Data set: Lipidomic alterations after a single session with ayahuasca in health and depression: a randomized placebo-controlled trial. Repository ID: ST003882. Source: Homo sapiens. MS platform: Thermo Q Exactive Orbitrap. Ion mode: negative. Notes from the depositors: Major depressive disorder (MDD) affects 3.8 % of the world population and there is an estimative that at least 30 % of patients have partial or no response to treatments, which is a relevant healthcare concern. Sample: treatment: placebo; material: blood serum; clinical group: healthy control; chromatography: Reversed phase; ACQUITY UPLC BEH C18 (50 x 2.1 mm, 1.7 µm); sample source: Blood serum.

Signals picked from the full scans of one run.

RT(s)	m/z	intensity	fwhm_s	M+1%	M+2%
670	585.3315	2.1e5	4	-	-
670	1043.5293	3.0e5	7	-	-
670	516.9352	2.5e5	9	-	-
670	257.2124	2.2e5	13	-	-
671	877.5305	3.4e5	14	-	-
671	353.1374	2.5e5	7	-	-
671	101.0608	2.2e5	3	-	-
672	1006.5828	3.7e5	6	-	-
672	300.0810	2.7e5	8	-	-
672	140.9725	2.2e5	4	-	-
672	433.2443	2.2e5	6	-	-
672	423.1797	1.8e5	6	-	-
673	284.0303	2.7e5	6	-	-
673	317.0186	2.6e5	6	-	-
673	211.1340	2.6e5	16	-	-
674	1076.5942	3.1e5	7	-	-
674	473.2394	2.8e5	8	-	-
674	619.2994	2.7e5	12	-	-
674	270.2523	2.6e5	4	-	-
674	509.3541	2.5e5	8	-	-
674	383.2803	2.4e5	6	-	-
674	127.0400	1.9e5	5	-	-
674	102.8509	1.9e5	9	-	-
675	881.6212	3.9e5	12	-	-
675	1007.6331	2.2e5	5	-	-
675	329.2334	2.7e5	6	-	-
675	874.5882	2.5e5	5	-	-
675	311.2591	2.2e5	6	-	-
676	1112.5699	2.6e5	13	-	-
676	241.1809	2.5e5	5	-	-
676	266.1514	2.2e5	15	-	-
676	319.1401	1.9e5	8	-	-
677	1113.5671	3.8e5	4	-	-
677	898.6110	3.5e5	8	72	-
677	383.1435	3.2e5	16	-	-
677	1075.5912	3.1e5	14	-	-
677	519.1493	2.8e5	42	-	-
677	285.1706	2.0e5	3	-	-
677	198.9755	3.2e5	10	-	-
677	561.2899	2.4e5	6	-	-
